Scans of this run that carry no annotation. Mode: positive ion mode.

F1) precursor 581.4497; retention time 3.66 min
> 15 %	581.452	59.063
≤ 15 %	302.142	303.146	301.141	423.320	302.158	180.979	519.201	301.120	563.427	133.100	521.299	423.303	164.913

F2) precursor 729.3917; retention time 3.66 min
> 15 %	729.393
≤ 15 %	712.346	59.063	451.341	371.151	339.117	712.582	339.260	338.167	451.462	285.173	149.022	339.147	338.341

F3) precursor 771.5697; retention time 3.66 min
> 15 %	413.265	771.563
≤ 15 %	381.298	753.504

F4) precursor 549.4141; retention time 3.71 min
> 15 %	549.413	489.255	317.105
≤ 15 %	540.909	377.139	159.109	89.059	532.246	540.890	133.085	384.327	204.982	366.309	507.246	541.400	211.084	183.102	541.434	57.079

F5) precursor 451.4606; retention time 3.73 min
> 15 %	451.460
≤ 15 %	59.063	378.368	434.431	60.067	84.082	123.114	312.319	433.353	312.337	60.083	149.015	392.276	410.313	433.388	419.347	392.308	449.892

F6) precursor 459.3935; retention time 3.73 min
> 15 %	459.394	59.063
≤ 15 %	301.142	69.046	442.361	442.297	88.116	441.301	441.361	399.305	199.135	123.041

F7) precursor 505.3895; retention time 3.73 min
> 15 %	505.389	496.875
≤ 15 %	133.085	177.113	89.059	221.138	488.360	362.229	497.372	353.222	459.286	432.397	432.369	341.337	415.254	243.152	155.098	370.733	497.390	340.206	71.088	265.167	252.161	503.807	496.914	199.128	123.113	57.070

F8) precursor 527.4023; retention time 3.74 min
> 15 %	527.403	518.883
≤ 15 %	133.085	407.354	492.434	177.113	89.063	221.138	341.333	59.062	510.378	155.102	478.402	423.326	342.314	102.128	88.108	199.118

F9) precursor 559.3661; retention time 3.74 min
> 15 %	499.307
≤ 15 %	517.319	59.063	524.441	500.291

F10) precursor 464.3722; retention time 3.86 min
> 15 %	464.370	74.097	423.322
≤ 15 %	447.359	171.138	88.114	429.335	446.407	429.380	447.309	447.120	363.257	411.339	404.335	308.293	422.324	301.143	386.328	391.279

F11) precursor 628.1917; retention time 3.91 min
> 15 %	371.101	355.071	628.191	445.122	223.063	266.999	281.051	453.358	341.016
≤ 15 %	355.212	429.092	297.082	207.031	238.152	593.463	481.386	611.449	383.235	593.128	593.164	611.182	241.070	577.152	439.339	73.048	425.326

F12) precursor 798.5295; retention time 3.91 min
> 15 %	391.285	798.535	149.023
≤ 15 %	780.524	167.033	279.159	261.148	408.315	639.498

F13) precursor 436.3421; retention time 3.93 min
> 15 %	419.367	436.343	149.022	391.280
≤ 15 %	383.327	365.320	401.344	167.032	131.070	383.348	376.297	327.322	149.083

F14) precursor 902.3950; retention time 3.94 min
> 15 %	885.365	886.368
≤ 15 %	767.288	902.392	807.319	689.241	649.210	887.324	882.539	729.274

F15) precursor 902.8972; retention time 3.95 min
> 15 %	886.368	885.365
≤ 15 %	768.291	808.323	767.289	887.369	807.320	902.896	689.239	690.244	649.209	650.212

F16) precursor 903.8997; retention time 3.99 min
> 15 %	887.372	886.370
≤ 15 %	885.369	888.375	769.295	768.293	809.328	808.325	903.897	690.247

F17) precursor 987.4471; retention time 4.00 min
> 15 %	886.371	885.361
≤ 15 %	102.128	768.299	808.322	767.292

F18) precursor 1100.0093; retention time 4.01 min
> 15 %	907.348	885.366	886.371	908.353	1099.995
≤ 15 %	902.391	904.876	905.376	887.377	807.328	391.282	903.398	888.389	767.292	888.361	904.464

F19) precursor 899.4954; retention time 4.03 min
> 15 %	891.378	892.387	899.482
≤ 15 %	892.353	885.366	639.509	892.424	897.005

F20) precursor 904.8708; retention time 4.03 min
> 15 %	888.376	887.374	885.367
≤ 15 %	886.371	904.872	769.296	770.300	809.327	810.330	889.376	768.289	767.286

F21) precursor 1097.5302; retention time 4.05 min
> 15 %	885.368	886.366	902.387
≤ 15 %	903.394	902.894	767.286	807.321	391.285

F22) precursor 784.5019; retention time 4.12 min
> 15 %	311.257	359.258	393.299	394.300	767.482	413.268	414.267	766.539
≤ 15 %	599.501	749.472	184.073	595.479	731.472	595.462

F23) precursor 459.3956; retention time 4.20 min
> 15 %	459.402	301.142	69.047	399.323	88.113	59.063	424.377
≤ 15 %	149.022	391.281	406.361	89.118	442.363	424.342	381.314	376.218	361.271	442.337	410.312	410.342	401.337	442.406	353.315	336.973	406.326	121.101	233.147	441.329	400.359

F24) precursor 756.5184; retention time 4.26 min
> 15 %	756.524
≤ 15 %	375.254	738.493	615.492	738.523	516.264	720.507	597.488	364.260	365.141	720.483	498.256	313.268	393.261	184.071	266.280	283.210	413.269	279.268	638.408	301.215	739.532	480.267	624.391	366.126	696.334	414.265	414.281

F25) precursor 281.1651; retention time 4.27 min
> 15 %	151.028	150.026	149.023	281.162	207.093
≤ 15 %	206.089	122.034	123.033	205.084	221.120	121.028

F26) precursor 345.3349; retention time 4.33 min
> 15 %	328.081	285.167	229.103	262.982
≤ 15 %	155.030	329.017	199.025	328.325	181.016	345.334	59.063	216.015	328.204	286.142	285.194	328.009	88.113	174.989	123.042	173.037	328.036	327.261	309.256	91.054	98.990	277.226	252.000	250.995

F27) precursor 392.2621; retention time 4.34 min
> 15 %	149.023	150.027
≤ 15 %	167.033	280.163	168.037	279.159	71.087	262.152	113.133	57.073

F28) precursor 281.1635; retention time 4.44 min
> 15 %	151.028	150.026	149.022	281.165	207.090
≤ 15 %	206.088	205.087	122.031	123.036	121.029	197.104	93.031

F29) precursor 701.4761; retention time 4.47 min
> 15 %	311.257
≤ 15 %	683.490	683.463	683.527	666.503	319.228	392.253	641.339	512.390	413.270	311.154	184.079

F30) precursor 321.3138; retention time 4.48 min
> 15 %	321.316
≤ 15 %	303.306	238.148	81.071	196.135	149.017	84.082	97.104	95.090	263.207	260.968	135.113	123.117	109.098	151.153	79.057	67.058	55.059	69.077	219.171	137.130

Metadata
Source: Mus musculus
Treatment: adipocyte conditioned medium, BSA
Method: QTOF positive mode
Material: macrophages
Genotype: wild type
Study: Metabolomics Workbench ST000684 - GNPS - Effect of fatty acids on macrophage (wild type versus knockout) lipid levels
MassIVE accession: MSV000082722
